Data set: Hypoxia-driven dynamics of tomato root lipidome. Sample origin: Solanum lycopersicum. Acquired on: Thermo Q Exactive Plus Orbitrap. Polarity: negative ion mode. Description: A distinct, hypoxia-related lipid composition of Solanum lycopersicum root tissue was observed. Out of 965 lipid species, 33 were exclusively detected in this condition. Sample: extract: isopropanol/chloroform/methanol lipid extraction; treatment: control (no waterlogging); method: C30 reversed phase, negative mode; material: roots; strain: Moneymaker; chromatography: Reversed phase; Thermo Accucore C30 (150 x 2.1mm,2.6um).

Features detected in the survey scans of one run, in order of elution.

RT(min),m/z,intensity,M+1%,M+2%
16.12,801.5736,1.0e5,53,-
16.14,112.9460,1.3e5,-,-
16.14,115.9153,7.0e4,-,-
16.14,112.9800,1.7e5,-,-
16.14,113.0235,1.6e5,-,-
16.14,190.9203,6.7e4,-,-
16.16,142.9278,4.3e5,-,-
16.16,101.9226,7.8e4,-,-
16.17,160.9173,2.2e5,-,-
16.17,112.9449,1.4e5,-,-
16.18,115.9152,7.3e4,-,-
16.19,118.9228,3.4e5,-,-
16.19,112.9808,1.6e5,-,-
16.19,113.0237,1.4e5,-,-
16.19,134.9205,1.1e5,-,-
16.21,112.9451,1.6e5,-,-
16.23,113.9248,4.7e5,-,-
16.23,115.8786,6.5e4,-,-
16.25,100.9245,2.4e5,-,-
16.25,113.0226,1.8e5,-,-
16.27,158.9895,7.7e4,-,-
16.29,158.9675,8.4e4,-,-
16.29,115.9152,7.6e4,-,-
16.29,827.5918,6.6e4,58,-
16.30,159.0401,6.5e4,-,-
16.31,113.0238,1.2e5,-,-
16.32,112.9458,1.4e5,-,-
16.33,158.9895,8.7e4,-,-
16.33,112.9806,1.6e5,-,-
16.33,844.6071,1.1e5,-,-
16.33,144.9162,7.0e4,-,-
16.35,113.9248,5.0e5,-,-
16.35,118.9229,3.9e5,-,-
16.35,117.9177,3.2e5,-,-
16.35,134.9205,1.2e5,-,-
16.35,160.8915,7.5e4,-,-
16.37,199.8503,1.4e5,-,-
16.37,160.9344,1.0e5,-,-
16.38,113.0227,1.7e5,-,-
16.38,763.5495,7.2e4,55,-
16.40,113.9248,5.4e5,-,-
16.40,145.0494,2.3e5,-,-
16.40,210.9158,1.3e5,-,-
16.40,101.9400,7.3e4,-,-
16.42,189.9203,5.2e5,-,-
16.42,142.9278,4.9e5,-,-
16.42,160.9173,2.6e5,-,-
16.42,145.9300,2.3e5,-,-
16.42,213.9101,2.1e5,-,-
16.42,112.9803,1.9e5,-,-
16.42,145.9255,1.2e5,-,-
16.42,115.9155,8.1e4,-,-
16.42,144.9167,7.8e4,-,-
16.42,335.8559,6.9e4,-,-
16.42,214.9087,6.8e4,-,-
16.43,118.9228,4.4e5,-,-
16.43,134.8933,4.3e5,-,-
16.43,114.9327,3.3e5,-,-
16.43,162.8923,8.5e4,-,-
16.43,160.9899,6.6e4,-,-
16.44,149.9357,3.3e5,-,-
16.44,130.9277,2.0e5,-,-
16.44,118.9314,6.8e4,-,-
16.45,115.9592,6.8e4,-,-
16.48,114.9326,3.2e5,-,-
16.48,303.8984,1.7e5,-,-
16.48,112.9449,1.4e5,-,-
16.48,115.8788,7.6e4,-,-
16.48,158.9091,6.8e4,-,-
16.49,117.9177,3.4e5,-,-
16.49,756.5549,2.8e5,45,13
16.50,112.9803,1.6e5,-,-
16.50,471.3842,9.4e4,49,-
16.50,115.9149,8.1e4,-,-
16.50,158.9676,8.0e4,-,-
16.51,112.9458,1.3e5,-,-
16.55,113.9248,5.1e5,-,-
16.55,112.9449,1.4e5,-,-
16.55,113.0221,1.1e5,-,-
16.56,115.9152,7.9e4,-,-
16.59,100.9245,2.5e5,-,-
16.59,113.0231,2.0e5,-,-
16.59,158.9896,9.9e4,-,-
16.59,158.9675,8.7e4,-,-
16.59,115.9598,7.1e4,-,-
16.61,142.9277,4.3e5,-,-
16.64,112.9443,1.1e5,-,-
16.66,134.8937,2.8e5,-,-
16.66,121.0281,1.5e5,-,-
16.67,117.9177,3.3e5,-,-
16.67,744.5553,6.9e4,-,-
16.68,827.5893,1.3e5,-,-
16.69,113.0234,1.6e5,-,-
16.70,113.0227,1.5e5,-,-
16.70,115.9595,6.5e4,-,-
16.70,113.9248,4.7e5,-,-
16.70,828.5910,7.3e4,-,-
16.70,159.8928,6.8e4,-,-
16.71,117.9177,3.2e5,-,-
16.72,257.9084,8.1e4,-,-
16.75,112.9806,1.7e5,-,-
16.75,112.9803,1.6e5,-,-
16.75,158.9896,9.4e4,-,-
16.75,144.9173,7.6e4,-,-
16.78,832.6075,4.1e5,52,18
16.78,130.9277,1.8e5,-,-
16.82,142.9278,4.4e5,-,-
16.82,113.0226,1.9e5,-,-
16.82,991.6578,7.4e4,66,25
16.82,115.9152,6.8e4,-,-
16.84,112.9455,1.8e5,-,-
16.84,158.9095,7.1e4,-,-
16.85,113.9248,4.7e5,-,-
16.85,756.5548,1.5e5,55,19
16.85,158.9676,8.5e4,-,-
16.85,654.5677,8.1e4,-,-
16.86,147.9200,7.8e4,-,-
16.88,145.0494,2.2e5,-,-
16.88,112.9803,1.9e5,-,-
16.89,200.8581,5.0e5,-,-
16.89,149.9357,3.5e5,-,-
16.89,112.9804,1.5e5,-,-
16.89,201.8583,1.3e5,-,-
16.91,259.9005,3.0e5,9,-
16.91,256.9062,1.4e5,-,-
16.91,294.9502,9.2e4,-,-
16.91,280.8982,8.8e4,-,-
16.91,271.0160,8.3e4,-,-
16.91,260.8989,7.6e4,-,-
16.94,248.9602,2.5e5,7,-
16.94,115.9155,7.0e4,-,-
16.94,159.0403,6.7e4,-,-
16.95,937.5337,2.4e5,77,48
16.96,136.8904,3.0e5,-,-
16.96,135.8935,1.1e5,-,-
16.96,928.6348,1.0e5,61,-
16.96,197.9624,7.1e4,-,-
16.97,974.6240,2.3e5,65,30
16.97,112.9800,1.4e5,-,-
16.97,158.9678,8.9e4,-,-
16.99,681.5120,1.0e5,47,-
16.99,342.8548,9.5e4,-,-
16.99,341.8572,8.8e4,-,-
16.99,261.9140,8.7e4,-,-
17.00,146.9222,9.9e4,-,-
17.04,113.9248,3.6e5,-,-
17.08,145.0494,2.4e5,-,-
17.08,714.5067,1.3e5,54,14
17.08,131.0337,1.3e5,-,-
17.08,158.9894,9.0e4,-,-
17.09,112.9804,1.7e5,-,-
17.09,162.0186,7.6e4,-,-
17.11,112.9450,1.6e5,-,-
17.12,149.9357,3.6e5,-,-
17.12,112.9801,1.8e5,-,-
17.15,113.0227,1.9e5,-,-
17.16,130.9277,1.8e5,-,-
17.16,158.9895,9.7e4,-,-
17.16,159.0385,6.8e4,-,-
17.19,842.5859,1.2e5,-,-
17.19,870.6222,9.8e4,-,-
17.19,158.9812,8.4e4,-,-
17.21,134.9204,1.2e5,-,-
17.24,142.9277,5.2e5,-,-
17.24,118.9228,4.3e5,-,-
17.24,117.9177,3.4e5,-,-
17.24,160.9782,1.7e5,-,-
17.24,134.9205,1.2e5,-,-
17.24,146.9265,1.2e5,-,-
17.24,158.9677,9.3e4,-,-
17.24,158.9088,7.7e4,-,-
17.24,118.9314,6.6e4,-,-
17.24,144.9162,6.6e4,-,-
17.24,119.9229,6.4e4,-,-
17.24,101.9399,6.4e4,-,-
17.24,160.8915,6.3e4,-,-
17.24,144.8653,6.3e4,-,-
17.26,114.9327,3.7e5,-,-
17.26,130.9277,2.3e5,-,-
17.26,199.8503,1.2e5,-,-
17.26,101.9226,8.8e4,-,-
17.26,102.9305,7.8e4,-,-
17.26,158.9688,7.6e4,-,-
17.27,113.0237,1.5e5,-,-
17.27,115.9150,7.9e4,-,-
17.28,115.8797,6.5e4,-,-
17.29,112.9807,1.4e5,-,-
17.29,160.9343,9.4e4,-,-
17.29,156.8937,6.8e4,-,-
17.30,134.8935,3.8e5,-,-
17.30,146.9206,2.6e5,6,-
17.35,158.9896,9.8e4,-,-
17.36,112.9453,1.8e5,-,-
17.37,113.9875,5.5e5,-,-
17.37,828.5762,3.4e5,47,15
17.37,744.5551,1.2e5,47,-
17.37,782.5705,7.0e4,49,18
17.38,113.0236,2.1e5,-,-
17.41,860.6293,1.1e5,-,-
17.45,112.9802,1.7e5,-,-
17.45,158.9681,6.4e4,-,-
17.47,117.9349,5.4e5,-,-
17.47,248.9602,2.1e5,-,-
17.47,113.0227,2.0e5,-,-
17.49,146.9223,7.4e4,-,-
17.50,112.9804,2.0e5,-,-
17.54,112.9452,1.6e5,-,-
17.57,844.6517,1.2e5,53,-
17.59,113.9875,5.4e5,-,-
17.59,115.9151,7.5e4,-,-
17.60,113.0232,1.8e5,-,-
17.60,846.6228,7.0e4,-,-
17.61,677.5447,6.3e4,45,-
17.62,134.9205,1.2e5,-,-
17.62,144.9162,6.7e4,-,-
17.62,303.8984,1.5e5,-,-
17.63,723.5346,8.2e4,46,-
17.63,115.9151,6.5e4,-,-
17.64,609.5575,1.3e5,44,-
17.65,113.9248,5.0e5,-,-
17.65,131.9143,1.9e5,-,-
17.65,214.9086,7.2e4,-,-
17.66,142.9278,5.0e5,-,-
17.66,130.9277,2.1e5,-,-
17.66,112.9456,1.7e5,-,-
17.66,333.8559,1.1e5,-,-
17.66,765.5286,1.1e5,41,-
17.66,158.9675,8.1e4,-,-
17.67,874.6627,2.6e5,56,-
17.67,158.9812,7.7e4,-,-
17.67,158.9097,7.2e4,-,-
17.70,274.8957,9.7e4,29,-
17.71,142.9278,3.8e5,-,-
17.71,112.9802,1.9e5,-,-
17.71,336.8555,1.7e5,-,-
17.71,112.9808,1.6e5,-,-
17.71,201.8583,1.5e5,-,-
17.71,197.9624,6.3e4,-,-
17.72,259.9005,3.7e5,-,-
17.72,149.9357,3.7e5,-,-
17.72,113.0224,1.9e5,-,-
17.72,256.9062,1.7e5,-,-
17.72,330.8568,8.8e4,-,-
17.72,280.8982,8.8e4,-,-
17.72,198.8636,6.8e4,-,-
17.74,782.5706,2.7e5,62,-
17.74,146.9223,9.5e4,-,-
17.74,260.8989,8.8e4,-,-
17.74,335.8559,6.3e4,-,-
17.79,113.0236,2.2e5,-,-
17.79,135.8935,1.1e5,-,-
17.80,136.8904,2.3e5,-,-
17.80,294.9502,8.4e4,-,-
17.82,946.6903,1.2e5,69,30
17.83,113.0224,1.8e5,-,-
17.84,138.0184,1.5e5,-,-
17.85,113.9875,5.1e5,-,-
17.85,112.9450,1.6e5,-,-
17.85,158.9811,7.9e4,-,-
17.87,113.9248,4.6e5,-,-
17.87,117.9177,2.8e5,-,-
17.88,142.9278,4.2e5,-,-
17.88,843.6396,2.6e5,-,-
17.88,100.9245,2.4e5,-,-
17.88,112.9800,1.9e5,-,-
17.88,158.9676,8.8e4,-,-
17.88,115.9151,7.4e4,-,-
17.89,796.5863,1.2e5,-,-
17.90,842.6363,4.6e5,-,-
17.90,113.9248,4.3e5,-,-
17.90,134.8934,3.9e5,-,-
17.90,158.9895,9.0e4,-,-
17.90,844.6427,7.3e4,-,-
17.91,112.9454,1.7e5,-,-
17.91,956.6134,9.1e4,57,25
17.91,910.6234,7.2e4,-,-
17.96,143.0337,7.3e4,-,-
17.97,158.9681,7.2e4,-,-
18.00,113.0234,2.1e5,-,-
18.01,112.9804,1.7e5,-,-
18.01,782.5609,1.1e5,-,-
18.03,669.5873,6.8e4,32,-
18.04,783.5635,7.9e4,27,-
18.05,112.9448,1.5e5,-,-
18.06,668.5837,1.7e5,-,-
18.06,736.5711,1.2e5,-,-
18.06,239.0594,8.4e4,-,-
18.06,165.0398,6.3e4,-,-
18.06,113.0230,1.9e5,-,-
18.06,313.0786,7.4e4,-,-
18.08,113.9248,4.1e5,-,-
18.08,112.9801,1.6e5,-,-
18.09,134.9205,1.2e5,-,-
18.11,149.9357,3.2e5,-,-
18.11,115.9601,6.4e4,-,-
18.12,113.9875,5.0e5,-,-
18.12,158.9676,7.7e4,-,-
18.14,118.9228,4.2e5,-,-
18.14,142.9280,3.9e5,-,-
18.15,134.8934,4.6e5,-,-
18.16,113.9248,5.0e5,-,-
18.16,115.9150,7.8e4,-,-
18.16,144.9159,6.6e4,-,-
18.16,160.8915,6.6e4,-,-
18.17,134.9205,1.1e5,-,-
18.19,131.9143,1.9e5,-,-
18.19,115.9590,7.2e4,-,-
18.20,134.8934,4.8e5,-,-
18.20,118.9228,4.2e5,-,-
18.20,117.9177,3.3e5,-,-
18.20,100.9245,3.0e5,-,-
18.20,115.9153,7.1e4,-,-
18.22,874.6628,1.5e5,58,-
18.24,115.9152,7.5e4,-,-
18.24,872.6371,7.0e4,-,-
18.27,149.9357,3.3e5,-,-
18.27,854.5915,2.9e5,52,-
18.27,117.9177,2.9e5,-,-
18.27,158.9093,6.8e4,-,-
18.27,159.8928,6.5e4,-,-
18.28,113.9248,5.0e5,-,-
18.28,142.9278,4.7e5,-,-
18.28,130.9277,2.0e5,-,-
18.28,112.9452,1.6e5,-,-
18.28,115.8786,7.5e4,-,-
18.29,112.9808,1.7e5,-,-
18.29,814.5765,9.0e4,-,-
18.29,160.8915,6.8e4,-,-
18.33,113.0228,2.1e5,-,-
18.34,812.5715,4.8e5,58,-
18.34,884.6387,2.3e5,65,24
18.34,112.9803,1.8e5,-,-
18.34,157.0495,8.2e4,-,-
18.34,158.9679,7.8e4,-,-
18.34,652.5870,6.3e4,40,-
18.35,112.9462,1.2e5,-,-
18.38,158.9895,8.9e4,-,-
18.41,113.0229,2.1e5,-,-
18.41,158.9896,1.1e5,-,-
18.41,115.9598,7.5e4,-,-
18.41,159.0388,7.2e4,-,-
18.43,113.9248,4.9e5,-,-
18.43,117.9177,3.2e5,-,-
18.43,158.9675,9.1e4,-,-
18.43,115.9151,7.2e4,-,-
18.44,115.8785,7.1e4,-,-
18.45,112.9449,1.8e5,-,-
18.45,158.9096,7.8e4,-,-
18.49,158.9812,8.0e4,-,-
18.53,112.9800,1.8e5,-,-
18.58,113.0230,2.0e5,-,-
18.60,112.9805,1.9e5,-,-
18.61,872.6387,3.0e5,62,16
18.62,158.9676,7.7e4,-,-
18.64,856.6515,9.0e4,-,-
18.64,158.9811,7.4e4,-,-
18.65,113.0235,1.8e5,-,-
18.67,112.9802,1.8e5,-,-
18.68,134.8936,3.2e5,-,-
18.68,112.9457,1.8e5,-,-
18.68,158.9093,7.0e4,-,-
18.70,142.9278,4.1e5,-,-
18.70,158.9896,1.1e5,-,-
18.70,158.9676,8.5e4,-,-
18.70,115.9151,7.3e4,-,-
18.72,134.8933,4.5e5,-,-
18.75,113.0226,2.2e5,-,-
18.75,134.9205,1.2e5,-,-
18.75,158.9804,7.2e4,-,-
18.75,159.0382,7.1e4,-,-
18.76,113.9248,5.1e5,-,-
18.76,117.9177,2.9e5,-,-
18.76,112.9804,1.8e5,-,-
18.76,785.5896,1.7e5,24,-
18.76,112.9449,1.7e5,-,-
18.76,103.0386,1.4e5,-,-
18.76,334.8546,1.2e5,-,-
18.77,228.9937,9.9e4,-,-
18.77,190.8875,9.0e4,-,-
18.79,784.5862,3.1e5,-,-
18.79,115.9157,6.6e4,-,-
18.79,197.9624,6.5e4,-,-
18.81,998.7216,9.6e4,77,-
18.82,112.9460,1.5e5,-,-
18.83,112.9802,1.9e5,-,-
18.83,158.9678,8.6e4,-,-
18.87,294.9502,8.5e4,-,-
18.87,159.0384,6.8e4,-,-
18.87,113.0222,1.4e5,-,-
18.88,158.9896,8.7e4,-,-
18.92,113.0234,1.9e5,-,-
18.93,113.9248,4.8e5,-,-
18.93,117.9177,2.6e5,-,-
18.97,160.9899,7.2e4,-,-
18.97,142.9277,4.5e5,-,-
18.97,117.9177,3.4e5,-,-
18.97,112.9445,1.4e5,-,-
18.97,134.9205,1.1e5,-,-
18.97,158.9682,9.4e4,-,-
18.97,115.9150,9.2e4,-,-
